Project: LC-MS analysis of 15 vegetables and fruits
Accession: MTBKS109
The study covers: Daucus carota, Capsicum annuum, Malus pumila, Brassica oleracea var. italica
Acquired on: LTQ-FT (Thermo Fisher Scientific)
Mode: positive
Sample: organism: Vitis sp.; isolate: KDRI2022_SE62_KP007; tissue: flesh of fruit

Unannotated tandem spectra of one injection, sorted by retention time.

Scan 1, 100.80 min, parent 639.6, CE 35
1. 205.1 (5)
2. 249.3 (7)
3. 311.5 (3)
4. 341.2 (4)
5. 351.3 (3)
6. 369.2 (14)
7. 371.2 (24)
8. 373.2 (5)
9. 387.1 (13)
10. 388.5 (3)
11. 389.3 (71)
12. 406.8 (45)
13. 425.0 (4)
14. 455.3 (3)
15. 465.1 (3)
16. 535.4 (3)
17. 547.8 (3)
18. 549.7 (3)
19. 551.4 (3)
20. 554.5 (4)
21. 567.4 (5)
22. 593.3 (5)
23. 595.2 (3)
24. 602.9 (3)
25. 611.6 (29)
26. 620.9 (12)
27. 621.5 (100)
28. 622.3 (4)

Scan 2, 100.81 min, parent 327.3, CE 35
1. 95.7 (1)
2. 97.1 (1)
3. 108.8 (1)
4. 117.9 (1)
5. 122.0 (1)
6. 129.0 (2)
7. 130.0 (2)
8. 130.9 (1)
9. 141.0 (2)
10. 144.9 (2)
11. 146.1 (2)
12. 182.1 (1)
13. 213.7 (1)
14. 214.4 (1)
15. 227.2 (3)
16. 228.0 (2)
17. 242.2 (2)
18. 243.1 (1)
19. 249.0 (2)
20. 250.2 (6)
21. 282.3 (100)
22. 283.2 (1)
23. 292.3 (4)
24. 297.2 (2)
25. 300.3 (4)
26. 309.6 (8)
27. 310.2 (41)
28. 311.1 (2)

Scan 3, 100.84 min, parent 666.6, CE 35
1. 197.0 (13)
2. 209.2 (10)
3. 311.6 (15)
4. 315.2 (11)
5. 379.2 (11)
6. 385.3 (12)
7. 405.2 (11)
8. 435.2 (13)
9. 445.3 (18)
10. 464.4 (20)
11. 498.3 (63)
12. 576.5 (9)
13. 586.0 (19)
14. 603.4 (27)
15. 606.2 (18)
16. 609.5 (25)
17. 610.4 (28)
18. 613.3 (17)
19. 615.0 (11)
20. 617.3 (54)
21. 629.9 (19)
22. 634.5 (12)
23. 640.4 (14)
24. 643.2 (12)
25. 647.8 (90)
26. 648.6 (100)
27. 649.5 (47)
28. 650.6 (18)

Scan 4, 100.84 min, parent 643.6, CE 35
1. 280.7 (3)
2. 282.4 (3)
3. 283.3 (6)
4. 293.9 (3)
5. 308.2 (5)
6. 333.4 (4)
7. 335.4 (100)
8. 336.5 (23)
9. 349.4 (5)
10. 355.3 (5)
11. 369.3 (4)
12. 397.4 (5)
13. 417.3 (3)
14. 437.2 (4)
15. 443.4 (4)
16. 492.4 (3)
17. 539.5 (4)
18. 545.9 (4)
19. 569.0 (3)
20. 583.5 (7)
21. 594.0 (4)
22. 597.6 (5)
23. 607.4 (8)
24. 609.4 (5)
25. 624.7 (9)
26. 625.6 (31)
27. 626.5 (3)
28. 643.7 (10)

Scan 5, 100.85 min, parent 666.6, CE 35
1. 219.1 (8)
2. 227.0 (9)
3. 311.5 (26)
4. 312.4 (9)
5. 325.2 (8)
6. 337.4 (19)
7. 343.4 (10)
8. 347.4 (8)
9. 369.4 (8)
10. 373.1 (13)
11. 407.0 (21)
12. 443.5 (9)
13. 445.3 (17)
14. 446.9 (9)
15. 519.2 (8)
16. 535.3 (9)
17. 555.6 (8)
18. 597.3 (11)
19. 599.5 (11)
20. 603.5 (12)
21. 607.8 (10)
22. 629.7 (10)
23. 631.6 (9)
24. 632.6 (9)
25. 648.9 (55)
26. 649.6 (100)
27. 650.6 (25)
28. 664.8 (8)

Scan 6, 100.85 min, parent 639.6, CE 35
1. 189.1 (3)
2. 204.9 (4)
3. 219.0 (3)
4. 283.4 (5)
5. 301.2 (3)
6. 311.3 (3)
7. 313.0 (2)
8. 369.3 (16)
9. 371.3 (27)
10. 373.3 (6)
11. 386.7 (5)
12. 387.3 (5)
13. 388.7 (13)
14. 389.4 (66)
15. 406.8 (60)
16. 430.0 (4)
17. 463.4 (4)
18. 539.2 (7)
19. 553.9 (3)
20. 565.6 (3)
21. 572.4 (3)
22. 583.5 (3)
23. 593.6 (3)
24. 603.8 (4)
25. 611.6 (20)
26. 621.0 (14)
27. 621.6 (100)
28. 639.6 (3)

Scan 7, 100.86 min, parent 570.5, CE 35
1. 177.2 (2)
2. 220.9 (2)
3. 239.2 (1)
4. 265.2 (5)
5. 283.3 (4)
6. 315.2 (1)
7. 327.2 (1)
8. 371.2 (100)
9. 507.2 (1)
10. 535.3 (1)
11. 539.3 (1)
12. 551.7 (5)
13. 552.7 (8)
14. 553.4 (37)

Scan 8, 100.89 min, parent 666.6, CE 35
1. 204.9 (8)
2. 231.0 (7)
3. 269.2 (8)
4. 275.0 (16)
5. 311.3 (15)
6. 365.2 (13)
7. 479.2 (9)
8. 480.6 (12)
9. 498.3 (32)
10. 505.4 (7)
11. 507.3 (7)
12. 522.4 (8)
13. 536.4 (9)
14. 554.4 (24)
15. 571.5 (9)
16. 599.6 (12)
17. 604.6 (10)
18. 609.3 (9)
19. 610.3 (24)
20. 617.4 (16)
21. 620.7 (8)
22. 630.7 (8)
23. 631.3 (17)
24. 634.6 (14)
25. 635.5 (36)
26. 638.2 (7)
27. 648.1 (100)
28. 648.9 (27)

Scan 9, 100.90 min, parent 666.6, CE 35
1. 213.1 (10)
2. 305.2 (7)
3. 311.4 (8)
4. 389.4 (12)
5. 403.1 (6)
6. 406.6 (6)
7. 415.3 (15)
8. 428.9 (6)
9. 439.3 (7)
10. 447.5 (10)
11. 453.3 (8)
12. 467.1 (7)
13. 481.2 (10)
14. 498.3 (6)
15. 499.5 (14)
16. 549.5 (7)
17. 575.6 (11)
18. 593.3 (9)
19. 607.6 (10)
20. 614.3 (11)
21. 620.9 (7)
22. 621.9 (10)
23. 623.4 (7)
24. 626.2 (9)
25. 631.2 (15)
26. 635.3 (18)
27. 649.4 (100)
28. 650.4 (7)

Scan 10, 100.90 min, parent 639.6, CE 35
1. 187.0 (3)
2. 189.0 (6)
3. 204.9 (3)
4. 207.1 (3)
5. 218.9 (4)
6. 327.7 (4)
7. 341.1 (4)
8. 369.3 (21)
9. 371.1 (28)
10. 373.3 (3)
11. 387.2 (8)
12. 389.2 (71)
13. 390.9 (7)
14. 404.8 (4)
15. 406.8 (85)
16. 411.2 (4)
17. 430.1 (9)
18. 435.4 (4)
19. 437.7 (4)
20. 467.3 (5)
21. 507.0 (4)
22. 567.3 (5)
23. 593.5 (4)
24. 594.9 (6)
25. 603.4 (7)
26. 607.7 (5)
27. 611.5 (35)
28. 621.6 (100)

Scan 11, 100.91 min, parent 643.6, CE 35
1. 215.0 (10)
2. 307.3 (12)
3. 313.1 (12)
4. 323.3 (12)
5. 335.5 (100)
6. 336.5 (54)
7. 337.5 (23)
8. 339.3 (11)
9. 351.5 (14)
10. 370.9 (13)
11. 397.4 (11)
12. 417.0 (10)
13. 417.9 (12)
14. 422.3 (12)
15. 433.3 (10)
16. 459.4 (10)
17. 473.1 (10)
18. 509.1 (16)
19. 523.3 (34)
20. 527.2 (10)
21. 547.6 (16)
22. 587.3 (12)
23. 595.2 (11)
24. 609.1 (40)
25. 609.9 (12)
26. 626.9 (90)
27. 627.7 (16)
28. 643.7 (15)

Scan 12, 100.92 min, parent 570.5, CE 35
1. 177.0 (3)
2. 265.1 (3)
3. 283.2 (2)
4. 309.1 (1)
5. 315.0 (3)
6. 327.2 (3)
7. 353.3 (3)
8. 371.3 (100)
9. 411.1 (1)
10. 489.3 (1)
11. 503.4 (2)
12. 520.6 (1)
13. 521.4 (2)
14. 534.9 (2)
15. 538.4 (2)
16. 542.2 (1)
17. 551.5 (3)
18. 553.1 (45)

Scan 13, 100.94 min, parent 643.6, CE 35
1. 221.2 (6)
2. 222.3 (5)
3. 281.1 (5)
4. 296.8 (4)
5. 303.8 (5)
6. 335.4 (100)
7. 336.4 (75)
8. 337.4 (39)
9. 353.3 (4)
10. 429.6 (5)
11. 458.9 (4)
12. 469.2 (4)
13. 521.4 (6)
14. 523.4 (12)
15. 529.6 (4)
16. 538.1 (6)
17. 540.3 (5)
18. 544.8 (4)
19. 563.4 (4)
20. 586.6 (5)
21. 591.2 (4)
22. 608.5 (6)
23. 609.3 (14)
24. 617.7 (4)
25. 625.5 (6)
26. 626.6 (43)
27. 627.4 (23)
28. 643.8 (17)

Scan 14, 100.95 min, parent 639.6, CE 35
1. 218.9 (5)
2. 247.1 (4)
3. 249.2 (4)
4. 265.2 (7)
5. 282.3 (100)
6. 311.1 (5)
7. 333.4 (14)
8. 335.4 (7)
9. 369.3 (13)
10. 371.3 (19)
11. 372.2 (14)
12. 388.6 (4)
13. 389.3 (47)
14. 390.2 (17)
15. 406.8 (18)
16. 407.8 (5)
17. 540.9 (4)
18. 573.5 (4)
19. 577.0 (4)
20. 591.6 (5)
21. 594.6 (81)
22. 604.2 (5)
23. 605.3 (8)
24. 611.5 (14)
25. 612.6 (20)
26. 621.5 (32)
27. 622.5 (60)
28. 623.4 (12)

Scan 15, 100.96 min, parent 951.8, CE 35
1. 431.3 (12)
2. 432.9 (2)
3. 447.0 (5)
4. 449.2 (3)
5. 453.3 (4)
6. 472.6 (2)
7. 477.4 (2)
8. 503.1 (2)
9. 575.4 (3)
10. 677.4 (4)
11. 683.4 (7)
12. 695.4 (2)
13. 697.3 (4)
14. 697.9 (2)
15. 700.7 (6)
16. 701.8 (3)
17. 769.4 (3)
18. 783.2 (4)
19. 787.4 (2)
20. 820.9 (1)
21. 852.7 (1)
22. 871.4 (2)
23. 891.4 (2)
24. 909.5 (1)
25. 919.9 (1)
26. 933.5 (2)
27. 935.1 (12)
28. 935.9 (100)

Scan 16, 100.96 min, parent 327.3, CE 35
1. 109.1 (1)
2. 110.9 (1)
3. 122.8 (1)
4. 130.0 (2)
5. 131.1 (2)
6. 133.0 (2)
7. 139.2 (1)
8. 140.8 (1)
9. 142.9 (2)
10. 143.8 (2)
11. 145.2 (2)
12. 156.0 (1)
13. 196.2 (1)
14. 213.5 (1)
15. 214.4 (2)
16. 222.0 (2)
17. 227.1 (1)
18. 228.1 (2)
19. 250.1 (8)
20. 264.3 (1)
21. 268.1 (4)
22. 282.2 (100)
23. 292.2 (4)
24. 293.2 (1)
25. 297.0 (2)
26. 299.9 (3)
27. 310.2 (50)
28. 311.2 (3)

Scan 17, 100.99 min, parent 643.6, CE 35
1. 267.1 (7)
2. 309.6 (8)
3. 327.3 (8)
4. 333.3 (7)
5. 335.5 (67)
6. 336.4 (100)
7. 337.5 (60)
8. 361.3 (12)
9. 390.6 (7)
10. 393.3 (7)
11. 419.3 (7)
12. 435.1 (13)
13. 459.3 (21)
14. 468.8 (7)
15. 469.6 (11)
16. 477.3 (7)
17. 523.2 (20)
18. 537.2 (7)
19. 564.7 (7)
20. 585.6 (7)
21. 586.2 (9)
22. 595.3 (10)
23. 609.2 (17)
24. 616.2 (9)
25. 626.6 (90)
26. 627.5 (39)
27. 628.7 (6)
28. 643.5 (11)

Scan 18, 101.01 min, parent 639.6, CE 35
1. 190.9 (6)
2. 215.0 (5)
3. 247.3 (5)
4. 249.3 (9)
5. 265.2 (12)
6. 282.3 (100)
7. 331.0 (5)
8. 333.3 (16)
9. 369.3 (17)
10. 370.3 (9)
11. 371.4 (21)
12. 372.4 (6)
13. 388.3 (7)
14. 389.4 (41)
15. 390.4 (23)
16. 406.8 (27)
17. 407.9 (18)
18. 550.1 (4)
19. 559.5 (4)
20. 591.5 (5)
21. 594.6 (84)
22. 605.5 (6)
23. 611.5 (19)
24. 612.5 (20)
25. 621.6 (52)
26. 622.6 (67)
27. 623.4 (10)
28. 639.5 (5)

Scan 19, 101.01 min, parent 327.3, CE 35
1. 94.9 (1)
2. 110.9 (2)
3. 123.0 (1)
4. 129.1 (1)
5. 130.1 (1)
6. 130.9 (2)
7. 132.1 (1)
8. 133.0 (2)
9. 137.1 (1)
10. 142.9 (1)
11. 144.9 (2)
12. 154.9 (3)
13. 187.2 (1)
14. 214.2 (1)
15. 221.8 (2)
16. 228.1 (3)
17. 249.1 (1)
18. 250.3 (5)
19. 282.3 (100)
20. 283.2 (2)
21. 284.4 (1)
22. 287.2 (1)
23. 292.2 (3)
24. 297.2 (2)
25. 300.4 (5)
26. 310.2 (46)
27. 311.3 (2)

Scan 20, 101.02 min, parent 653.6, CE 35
1. 201.1 (15)
2. 204.9 (6)
3. 215.1 (7)
4. 219.1 (9)
5. 233.1 (5)
6. 265.2 (8)
7. 285.2 (5)
8. 323.3 (8)
9. 337.1 (6)
10. 341.3 (11)
11. 355.3 (13)
12. 371.1 (14)
13. 373.4 (6)
14. 383.3 (45)
15. 384.9 (5)
16. 389.2 (19)
17. 401.3 (20)
18. 403.0 (6)
19. 403.6 (9)
20. 406.9 (13)
21. 439.5 (13)
22. 457.5 (6)
23. 531.5 (7)
24. 586.8 (5)
25. 599.5 (16)
26. 616.9 (7)
27. 635.0 (27)
28. 635.7 (100)

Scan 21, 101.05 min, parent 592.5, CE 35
1. 295.1 (1)
2. 313.4 (1)
3. 320.3 (2)
4. 330.3 (10)
5. 338.4 (2)
6. 574.6 (100)
7. 575.6 (9)
8. 576.7 (3)
9. 592.4 (7)

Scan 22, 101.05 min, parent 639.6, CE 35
1. 229.2 (4)
2. 247.1 (10)
3. 282.3 (95)
4. 333.3 (35)
5. 335.4 (11)
6. 353.1 (4)
7. 369.2 (19)
8. 370.5 (7)
9. 371.3 (27)
10. 372.3 (10)
11. 373.3 (5)
12. 387.3 (9)
13. 388.3 (12)
14. 389.5 (63)
15. 390.5 (24)
16. 405.6 (4)
17. 406.9 (27)
18. 407.8 (10)
19. 430.1 (7)
20. 573.2 (5)
21. 594.7 (100)
22. 605.4 (9)
23. 609.1 (4)
24. 611.4 (20)
25. 612.6 (15)
26. 621.5 (45)
27. 622.5 (93)
28. 623.6 (5)

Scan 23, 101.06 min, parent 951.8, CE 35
1. 327.1 (4)
2. 374.2 (2)
3. 431.2 (12)
4. 447.6 (2)
5. 449.2 (7)
6. 461.3 (2)
7. 503.5 (1)
8. 517.1 (2)
9. 522.4 (6)
10. 606.7 (2)
11. 621.4 (5)
12. 627.5 (1)
13. 697.5 (7)
14. 701.2 (13)
15. 701.9 (2)
16. 717.6 (3)
17. 730.7 (1)
18. 801.3 (2)
19. 825.9 (2)
20. 835.9 (1)
21. 860.3 (3)
22. 877.2 (1)
23. 906.8 (2)
24. 930.7 (7)
25. 933.6 (4)
26. 935.4 (10)
27. 936.0 (100)
28. 951.7 (1)

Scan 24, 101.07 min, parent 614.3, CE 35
1. 197.2 (3)
2. 220.8 (3)
3. 264.9 (3)
4. 271.1 (3)
5. 282.4 (3)
6. 283.3 (7)
7. 305.6 (5)
8. 307.1 (16)
9. 308.3 (2)
10. 309.2 (6)
11. 315.2 (7)
12. 327.1 (4)
13. 331.2 (2)
14. 371.2 (2)
15. 375.3 (2)
16. 391.6 (2)
17. 396.7 (3)
18. 415.3 (100)
19. 525.4 (3)
20. 526.3 (3)
21. 535.7 (3)
22. 553.0 (3)
23. 564.4 (3)
24. 567.6 (4)
25. 579.1 (4)
26. 595.3 (12)
27. 596.4 (21)
28. 597.4 (70)

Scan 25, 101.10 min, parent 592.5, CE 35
1. 313.3 (1)
2. 320.3 (1)
3. 330.3 (10)
4. 338.3 (2)
5. 574.6 (100)
6. 575.7 (8)
7. 576.6 (1)
8. 592.4 (9)

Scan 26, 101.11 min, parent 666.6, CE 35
1. 221.1 (14)
2. 235.3 (11)
3. 290.2 (9)
4. 291.2 (11)
5. 310.3 (24)
6. 311.4 (22)
7. 336.0 (12)
8. 369.3 (14)
9. 389.3 (29)
10. 407.0 (16)
11. 416.3 (10)
12. 417.1 (10)
13. 500.5 (33)
14. 535.7 (8)
15. 569.6 (12)
16. 573.8 (18)
17. 576.9 (23)
18. 587.2 (10)
19. 596.3 (9)
20. 614.7 (16)
21. 622.7 (34)
22. 623.5 (17)
23. 625.7 (10)
24. 632.7 (10)
25. 633.3 (21)
26. 637.0 (12)
27. 650.3 (100)
28. 651.3 (16)

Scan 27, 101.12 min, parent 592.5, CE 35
1. 294.9 (2)
2. 312.3 (1)
3. 313.4 (3)
4. 321.3 (1)
5. 330.3 (12)
6. 331.3 (5)
7. 338.3 (1)
8. 435.4 (1)
9. 533.5 (1)
10. 547.4 (1)
11. 557.3 (1)
12. 558.5 (1)
13. 559.5 (1)
14. 574.7 (83)
15. 575.7 (100)
16. 576.7 (6)
17. 577.6 (2)
18. 592.5 (6)

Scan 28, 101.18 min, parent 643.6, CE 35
1. 188.3 (4)
2. 279.5 (4)
3. 308.3 (3)
4. 335.4 (100)
5. 336.4 (23)
6. 337.4 (6)
7. 381.3 (3)
8. 383.3 (7)
9. 415.3 (6)
10. 434.2 (5)
11. 435.1 (4)
12. 443.2 (3)
13. 511.5 (5)
14. 527.3 (5)
15. 553.4 (3)
16. 555.3 (9)
17. 569.6 (3)
18. 583.6 (4)
19. 585.4 (3)
20. 590.2 (4)
21. 596.7 (9)
22. 597.8 (4)
23. 599.3 (6)
24. 607.6 (7)
25. 624.5 (5)
26. 625.5 (49)
27. 626.5 (15)
28. 643.6 (21)

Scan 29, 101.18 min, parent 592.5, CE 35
1. 295.2 (2)
2. 313.3 (1)
3. 320.2 (1)
4. 330.3 (10)
5. 338.4 (1)
6. 574.6 (100)
7. 575.6 (8)
8. 576.7 (2)
9. 592.4 (10)

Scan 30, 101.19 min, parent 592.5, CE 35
1. 295.2 (3)
2. 309.6 (1)
3. 312.6 (1)
4. 313.3 (2)
5. 314.5 (1)
6. 320.3 (1)
7. 321.4 (1)
8. 330.3 (15)
9. 331.2 (5)
10. 332.4 (1)
11. 338.3 (2)
12. 445.5 (2)
13. 535.4 (1)
14. 574.7 (96)
15. 575.7 (100)
16. 576.6 (5)
17. 592.4 (11)
